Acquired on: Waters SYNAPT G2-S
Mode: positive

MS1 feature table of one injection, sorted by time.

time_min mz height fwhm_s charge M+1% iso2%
3.09 115.055 2.8e3 17 - - -
3.15 284.186 6.8e4 17 - - -
3.15 387.162 9.0e3 20 - - -
3.15 235.058 7.1e3 29 - - -
3.15 327.104 6.4e3 20 - - -
3.15 844.124 6.4e3 21 - - -
3.15 427.157 6.0e3 29 1 22 -
3.15 225.111 5.8e3 17 - - -
3.15 134.061 4.4e3 17 - - -
3.23 385.147 2.7e4 17 1 19 -
3.23 209.115 5.3e3 17 - - -
3.23 287.146 3.2e3 20 - - -
3.23 407.129 2.6e3 20 - - -
3.29 345.152 3.2e4 20 - - -
3.29 697.906 4.2e3 17 - - -
3.29 437.141 2.6e3 25 - - -
3.37 332.243 1.0e4 20 - - -
3.37 462.233 8.1e3 17 1 25 -
3.37 239.126 3.8e3 25 - - -
3.37 411.199 3.3e3 12 - - -
3.37 177.128 3.3e3 20 - - -
3.37 351.107 2.6e3 12 - - -
3.43 221.079 1.1e4 17 - - -
3.43 407.167 7.6e3 25 - - -
3.43 237.044 5.3e3 17 - - -
3.43 181.086 4.7e3 20 - - -
3.43 367.136 3.2e3 12 - - -
3.43 135.081 2.8e3 17 - - -
3.43 469.178 2.6e3 28 - - -
3.43 243.061 2.5e3 17 - - -
3.49 302.195 8.2e3 15 - - -
3.49 225.110 3.4e3 15 - - -
3.57 205.086 2.4e4 20 - - -
3.57 483.147 1.9e4 17 1 18 -
3.57 267.122 6.1e3 17 - - -
3.57 433.110 4.8e3 20 1 14 -
3.57 326.196 2.8e3 37 - - -
3.63 421.147 1.1e6 22 1 18 3
3.63 363.144 2.9e5 17 1 17 3
3.63 159.117 1.8e5 17 1 10 -
3.63 819.302 5.7e4 22 - - -
3.63 381.154 3.8e4 17 1 20 -
3.63 383.131 2.6e4 17 - - -
3.63 437.116 2.5e4 22 1 19 -
3.63 130.066 2.0e4 29 - - -
3.63 345.133 2.0e4 17 - - -
3.63 210.055 1.8e4 17 2 21 -
3.63 403.136 1.7e4 17 1 21 -
3.63 219.060 1.6e4 17 2 20 -
3.63 377.090 1.5e4 17 1 21 -
3.63 835.267 1.4e4 22 1 47 -
3.63 299.128 1.3e4 17 - - -
3.63 281.117 1.2e4 17 - - -
3.63 327.123 1.1e4 24 - - -
3.63 841.283 7.6e3 17 - - -
3.63 253.122 7.4e3 17 - - -
3.63 394.034 6.3e3 22 1 17 -
3.63 317.138 5.7e3 25 1 25 -
3.63 201.127 5.1e3 22 - - -
3.63 115.055 4.9e3 29 - - -
3.63 172.977 4.9e3 17 - - -
3.63 128.063 3.8e3 25 - - -
3.63 129.070 3.7e3 25 - - -
3.63 303.090 3.4e3 17 - - -
3.63 207.101 3.2e3 17 - - -
3.63 225.127 3.0e3 20 - - -
3.63 419.101 2.7e3 25 - - -
3.63 341.136 2.6e3 20 - - -
3.63 247.133 2.4e3 17 - - -
3.71 275.128 8.7e3 37 - - -
3.71 319.061 7.3e3 20 - - -
3.71 275.089 7.2e3 25 - - -
3.71 118.066 6.4e3 17 - - -
3.71 206.082 3.8e3 25 - - -
3.71 233.117 2.4e3 17 - - -
3.77 245.115 1.4e5 12 - - -
3.77 205.123 5.4e4 17 - - -
3.77 163.076 3.0e4 17 - - -
3.77 117.071 2.2e4 20 1 12 -
3.77 443.128 1.4e4 25 1 28 -
3.77 407.167 1.4e4 25 1 26 -
3.77 261.080 1.1e4 17 - - -
3.77 452.076 7.5e3 17 1 33 -
3.77 107.050 7.1e3 17 - - -
3.77 147.081 5.2e3 20 - - -
3.77 267.097 4.8e3 20 - - -
3.77 201.050 4.8e3 20 - - -
3.77 131.086 4.5e3 25 - - -
3.77 119.086 4.3e3 25 - - -
3.77 177.092 4.2e3 29 - - -
3.77 243.069 3.3e3 25 - - -
3.77 187.112 2.6e3 17 - - -
3.85 185.115 1.9e4 15 - - -
3.85 251.126 4.3e3 33 - - -
3.85 358.222 2.8e3 40 - - -
3.91 177.128 9.9e3 17 - - -
3.91 135.117 5.4e3 17 - - -
3.91 833.283 2.6e3 15 1 57 -
3.96 274.201 1.3e4 32 - - -
3.96 457.108 8.0e3 33 1 28 -
3.96 203.047 3.4e3 20 - - -
4.04 395.133 1.2e5 17 1 18 3
4.04 191.107 1.0e5 25 1 11 -
4.04 847.261 4.4e4 17 1 41 -
4.04 226.049 2.1e4 20 2 21 -
4.04 377.123 1.9e4 20 1 19 -
4.04 317.070 1.6e4 20 1 16 -
4.04 328.212 1.4e4 17 - - -
4.04 359.112 1.3e4 17 1 19 -
4.04 417.115 1.0e4 20 - - -
4.04 639.192 8.7e3 17 - - -
4.04 391.070 7.7e3 17 - - -
4.04 331.117 6.0e3 24 - - -
4.04 159.039 5.1e3 24 - - -
4.04 265.105 4.1e3 17 - - -
4.04 433.081 4.1e3 17 - - -
4.04 303.123 4.0e3 25 - - -
4.04 349.128 3.6e3 20 - - -
4.04 358.049 3.2e3 25 - - -
4.04 430.035 2.9e3 25 - - -
4.04 313.107 2.8e3 25 - - -
4.04 469.063 2.7e3 29 - - -
4.04 229.054 2.5e3 29 - - -
4.18 435.126 8.6e5 25 1 18 3
4.18 293.147 5.2e5 13 - - -
4.18 259.094 2.2e5 13 1 12 -
4.18 271.165 1.5e5 13 - - -
4.18 219.102 1.0e5 13 1 14 -
4.18 311.149 3.5e4 17 1 16 -
4.18 130.050 2.9e4 13 - - -
4.18 254.139 2.9e4 13 - - -
4.18 145.102 2.4e4 22 - - -
4.18 451.095 2.2e4 33 1 23 11
4.18 797.253 1.5e4 25 - - -
4.18 163.076 1.3e4 17 - - -
4.18 135.117 1.2e4 29 1 11 -
4.18 173.096 1.1e4 22 1 13 -
4.18 125.097 1.1e4 13 - - -
4.18 265.143 9.6e3 20 - - -
4.18 237.112 7.8e3 17 - - -
4.18 295.152 7.3e3 17 - - -
4.18 245.115 7.1e3 17 - - -
4.18 813.222 6.9e3 29 - - -
4.18 432.117 6.9e3 17 2 39 -
4.18 177.128 6.0e3 13 - - -
4.18 276.122 5.5e3 12 - - -
4.18 281.077 4.8e3 20 1 16 -
4.18 217.044 4.7e3 29 - - -
4.18 107.049 4.3e3 13 - - -
4.18 433.111 4.0e3 17 - - -
4.18 507.081 3.5e3 25 - - -
4.18 138.034 2.6e3 17 - - -
4.24 429.172 7.2e4 17 1 43 9
4.24 275.059 4.8e4 13 1 13 -
4.24 509.162 1.2e4 29 - - -
4.24 291.031 6.3e3 13 1 31 -
4.24 466.056 6.1e3 20 1 49 -
4.24 355.173 4.9e3 17 - - -
4.24 253.155 4.1e3 33 - - -
4.24 221.077 3.2e3 17 - - -
4.24 118.066 2.9e3 17 - - -
4.24 273.112 2.7e3 17 - - -
4.32 286.201 4.9e3 33 - - -
4.38 369.152 6.8e5 17 1 15 2
4.38 731.278 3.7e4 20 - - -
4.38 193.063 3.5e4 12 2 16 -
4.38 385.119 2.3e4 25 1 14 -
4.38 391.134 2.0e4 17 1 17 -
4.38 184.058 1.7e4 17 2 19 -
4.38 293.138 1.5e4 12 - - -
4.38 193.121 1.3e4 25 - - -
4.38 328.212 9.0e3 12 - - -
4.38 431.123 8.2e3 24 - - -
4.38 107.086 7.6e3 29 - - -
4.38 400.081 7.1e3 33 - - -
4.38 153.128 7.0e3 20 - - -
4.38 275.127 5.9e3 17 - - -
4.38 247.133 5.7e3 33 - - -
4.38 283.154 4.7e3 33 - - -
4.38 401.087 4.5e3 33 - - -
4.38 445.148 4.4e3 33 - - -
4.38 172.976 3.8e3 17 - - -
4.38 403.090 3.5e3 33 - - -
4.38 310.086 3.1e3 33 - - -
4.52 407.167 5.7e3 20 - - -
4.58 330.228 1.9e5 13 - - -
4.58 285.185 1.5e4 21 - - -
4.58 316.156 4.2e3 12 - - -
4.58 291.121 3.1e3 25 - - -
4.66 413.142 2.9e3 20 - - -
4.71 249.074 9.5e3 33 - - -
4.79 421.147 4.2e4 12 1 20 -
4.79 303.087 5.1e3 20 - - -
4.79 245.115 4.4e3 12 1 20 -
4.79 177.128 3.9e3 15 - - -
4.79 437.114 3.5e3 20 - - -
4.79 501.101 2.4e3 12 - - -
4.85 286.202 1.0e6 16 1 14 -
4.85 308.183 4.9e3 16 - - -
4.85 249.111 4.5e3 16 - - -
